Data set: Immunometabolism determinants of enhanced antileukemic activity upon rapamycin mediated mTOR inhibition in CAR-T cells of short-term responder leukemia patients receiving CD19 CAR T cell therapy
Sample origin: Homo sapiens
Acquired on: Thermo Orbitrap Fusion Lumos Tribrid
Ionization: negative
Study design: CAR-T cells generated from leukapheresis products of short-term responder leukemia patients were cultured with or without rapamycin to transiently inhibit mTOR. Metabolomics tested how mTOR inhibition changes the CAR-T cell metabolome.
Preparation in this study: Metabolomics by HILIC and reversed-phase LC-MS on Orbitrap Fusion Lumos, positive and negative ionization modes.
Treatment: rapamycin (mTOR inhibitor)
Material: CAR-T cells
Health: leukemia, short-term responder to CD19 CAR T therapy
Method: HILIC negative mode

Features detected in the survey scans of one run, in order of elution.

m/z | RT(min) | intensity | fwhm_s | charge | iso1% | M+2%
291.1604 | 1.18 | 2.5e5 | 4 | - | - | -
433.0120 | 1.18 | 2.3e5 | 3 | - | - | -
310.2025 | 1.18 | 2.0e5 | 6 | - | - | -
295.1550 | 1.18 | 1.9e5 | 7 | - | - | -
329.2334 | 1.18 | 1.8e5 | 2 | - | - | -
325.2022 | 1.18 | 1.7e5 | 3 | - | - | -
265.1810 | 1.18 | 1.7e5 | 4 | - | - | -
287.2229 | 1.18 | 1.6e5 | 4 | - | - | -
247.1704 | 1.18 | 1.5e5 | 5 | - | - | -
192.1156 | 1.18 | 1.4e5 | 2 | - | - | -
215.1288 | 1.18 | 1.3e5 | 8 | - | - | -
143.1078 | 1.18 | 1.2e5 | 6 | - | - | -
207.1390 | 1.18 | 1.0e5 | 15 | - | - | -
429.2862 | 1.18 | 9.7e4 | 4 | - | - | -
329.1607 | 1.18 | 9.2e4 | 4 | - | - | -
352.2131 | 1.19 | 4.7e5 | 4 | - | - | -
135.0452 | 1.19 | 4.6e5 | 4 | - | - | -
253.1446 | 1.19 | 4.5e5 | 3 | - | - | -
285.2072 | 1.19 | 4.1e5 | 4 | - | - | -
209.1547 | 1.19 | 4.0e5 | 3 | - | - | -
241.0390 | 1.19 | 3.9e5 | 2 | - | - | -
149.0608 | 1.19 | 3.7e5 | 5 | - | - | -
243.1965 | 1.19 | 3.6e5 | 2 | - | - | -
773.5341 | 1.19 | 3.6e5 | 3 | - | - | -
315.2542 | 1.19 | 3.2e5 | 4 | - | - | -
431.0516 | 1.19 | 3.1e5 | 2 | - | - | -
463.3280 | 1.19 | 3.1e5 | 3 | - | - | -
185.1183 | 1.19 | 2.9e5 | 4 | - | - | -
235.1214 | 1.19 | 2.9e5 | 4 | - | - | -
243.1601 | 1.19 | 2.9e5 | 7 | - | - | -
229.1810 | 1.19 | 2.5e5 | 3 | - | - | -
257.1395 | 1.19 | 2.2e5 | 8 | - | - | -
229.1445 | 1.19 | 2.2e5 | 6 | - | - | -
325.1662 | 1.19 | 2.1e5 | 6 | - | - | -
405.2860 | 1.19 | 2.1e5 | 2 | - | - | -
321.2200 | 1.19 | 2.0e5 | 2 | - | - | -
215.1652 | 1.19 | 2.0e5 | 2 | - | - | -
419.2572 | 1.19 | 2.0e5 | 3 | - | - | -
227.1289 | 1.19 | 1.9e5 | 10 | - | - | -
269.1395 | 1.19 | 1.8e5 | 6 | - | - | -
215.0925 | 1.19 | 1.7e5 | 12 | - | - | -
281.1758 | 1.19 | 1.6e5 | 4 | - | - | -
228.1606 | 1.19 | 1.5e5 | 13 | - | - | -
275.1659 | 1.19 | 1.5e5 | 12 | - | - | -
99.0452 | 1.19 | 1.5e5 | 71 | - | - | -
243.1237 | 1.19 | 1.4e5 | 8 | - | - | -
292.1919 | 1.19 | 1.4e5 | 6 | - | - | -
227.0926 | 1.19 | 1.4e5 | 2 | - | - | -
199.0976 | 1.19 | 1.4e5 | 11 | - | - | -
301.2022 | 1.19 | 1.4e5 | 2 | - | - | -
255.1240 | 1.19 | 1.4e5 | 6 | - | - | -
173.1184 | 1.19 | 1.4e5 | 6 | - | - | -
273.1345 | 1.19 | 1.3e5 | 15 | - | - | -
301.0057 | 1.19 | 9.9e4 | 2 | - | - | -
315.1814 | 1.19 | 9.8e4 | 2 | - | - | -
331.1763 | 1.19 | 7.5e4 | 3 | - | - | -
474.3435 | 1.19 | 7.1e4 | 2 | - | - | -
764.5239 | 1.20 | 4.4e5 | 3 | 1 | 53 | -
489.2130 | 1.20 | 3.0e5 | 4 | - | - | -
532.4221 | 1.20 | 2.8e5 | 3 | - | - | -
772.5285 | 1.20 | 2.8e5 | 3 | - | - | -
269.1311 | 1.20 | 2.7e5 | 3 | - | - | -
291.9887 | 1.20 | 2.3e5 | 5 | - | - | -
770.5693 | 1.20 | 1.8e5 | 3 | 1 | 37 | -
788.5247 | 1.20 | 1.6e5 | 3 | - | - | -
736.5287 | 1.20 | 1.3e5 | 3 | - | - | -
358.9933 | 1.20 | 1.2e5 | 2 | - | - | -
115.0765 | 1.20 | 1.2e5 | 5 | - | - | -
758.5783 | 1.20 | 1.2e5 | 3 | - | - | -
259.1187 | 1.20 | 9.7e4 | 3 | - | - | -
198.1135 | 1.20 | 8.0e4 | 3 | - | - | -
700.5294 | 1.21 | 4.0e5 | 4 | - | - | -
738.5086 | 1.21 | 2.3e5 | 3 | 1 | 55 | -
726.5434 | 1.21 | 1.8e5 | 3 | - | - | -
740.5232 | 1.21 | 1.7e5 | 3 | 1 | 40 | -
217.0030 | 1.21 | 1.5e5 | 9 | - | - | -
762.5084 | 1.21 | 1.5e5 | 3 | 1 | 45 | -
462.1357 | 1.21 | 1.1e5 | 3 | - | - | -
702.5429 | 1.21 | 1.0e5 | 4 | - | - | -
720.4973 | 1.21 | 9.0e4 | 3 | - | - | -
672.4981 | 1.21 | 6.7e4 | 3 | - | - | -
716.5243 | 1.22 | 5.0e5 | 4 | 1 | 40 | 28
158.9103 | 1.22 | 2.7e5 | 80 | - | - | -
728.5600 | 1.22 | 1.8e5 | 3 | - | - | -
234.9759 | 1.22 | 1.3e5 | 12 | - | - | -
714.5087 | 1.22 | 1.2e5 | 3 | 1 | 48 | -
472.9708 | 1.22 | 7.5e4 | 3 | - | - | -
690.5080 | 1.22 | 6.6e4 | 6 | - | - | -
698.5126 | 1.22 | 6.1e4 | 2 | - | - | -
120.0568 | 1.22 | 5.7e4 | 22 | - | - | -
730.5392 | 1.22 | 5.4e4 | 4 | - | - | -
236.9713 | 1.23 | 5.8e4 | 9 | - | - | -
142.9442 | 1.24 | 2.0e5 | 9 | - | - | -
348.9744 | 1.24 | 1.9e5 | 4 | - | - | -
114.9205 | 1.24 | 6.1e4 | 8 | - | - | -
136.8630 | 1.24 | 5.0e4 | 20 | - | - | -
301.9736 | 1.25 | 5.5e4 | 8 | - | - | -
92.9749 | 1.25 | 4.7e4 | 18 | - | - | -
100.9355 | 1.25 | 4.4e4 | 7 | - | - | -
273.9785 | 1.26 | 1.2e5 | 5 | - | - | -
